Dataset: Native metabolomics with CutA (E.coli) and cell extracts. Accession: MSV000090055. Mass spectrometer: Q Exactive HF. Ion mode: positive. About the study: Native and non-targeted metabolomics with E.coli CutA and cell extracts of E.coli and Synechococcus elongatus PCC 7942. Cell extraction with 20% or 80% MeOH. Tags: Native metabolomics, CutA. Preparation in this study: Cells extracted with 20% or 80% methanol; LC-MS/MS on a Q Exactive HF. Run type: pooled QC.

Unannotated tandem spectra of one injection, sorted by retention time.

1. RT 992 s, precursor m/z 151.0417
79.8862:31 92.8867:35 93.0546:53 93.0706:35 95.0858:46 107.0860:88 109.0649:100 109.1014:33 151.0416:93

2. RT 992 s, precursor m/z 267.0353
73.0474:66 75.0263:7 91.0578:100 108.9319:7 111.9490:6 180.8424:7 225.7985:11 229.0020:39 252.9825:20 265.0203:11 267.0315:14

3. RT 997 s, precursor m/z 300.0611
91.0577:24 111.9353:14 205.8601:16 212.9346:15 225.8361:21 225.8591:22 262.2357:18 269.9964:41 284.0511:30 286.0285:100 300.0632:23

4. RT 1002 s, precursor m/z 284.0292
73.0474:56 74.0470:23 91.0575:61 93.0546:23 190.2191:21 268.0198:24 269.9755:87 269.9986:100

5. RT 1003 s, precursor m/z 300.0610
91.0579:32 92.0578:21 222.9688:19 222.9883:22 284.0512:19 286.0284:100

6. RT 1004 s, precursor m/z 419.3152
57.0706:52 71.0862:100 85.1017:46 149.0235:90 238.8709:4 340.7949:4

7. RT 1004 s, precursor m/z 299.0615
73.0473:16 75.0441:3 91.0579:23 93.0546:7 225.0424:6 225.1095:4 227.0400:9 267.0168:5 268.9968:38 283.0492:22 284.0306:5 285.0280:100 299.0609:6

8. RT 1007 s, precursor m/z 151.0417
75.0267:29 79.0549:37 81.0701:52 91.0580:36 93.0369:30 93.0548:46 93.0705:29 95.0862:55 97.9526:27 105.0701:43 107.0858:68 109.0651:100 109.1015:41 123.0804:39 151.0416:82

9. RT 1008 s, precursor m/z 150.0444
57.0341:32 67.0299:42 68.0330:25 73.0472:29 81.0705:51 91.0578:39 93.0367:37 105.0702:30 108.0813:43 122.0816:24 132.0652:38 150.0457:100

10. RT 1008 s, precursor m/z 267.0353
73.0474:57 91.0578:100 194.7942:7 211.0260:7 225.7999:13 227.0210:13 229.0004:30 241.3038:6 252.9836:21 265.0203:15 267.0350:15

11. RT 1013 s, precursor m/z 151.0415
67.0547:51 79.0381:29 81.0704:43 90.0553:35 93.0703:42 95.0862:44 107.0855:97 109.0651:100 109.1014:58 123.0809:53 151.0418:77

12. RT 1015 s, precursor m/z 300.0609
55.0420:15 91.0578:29 112.0877:15 137.8340:16 221.2483:25 269.9969:34 275.2498:14 284.0497:25 286.0278:100 300.0630:17
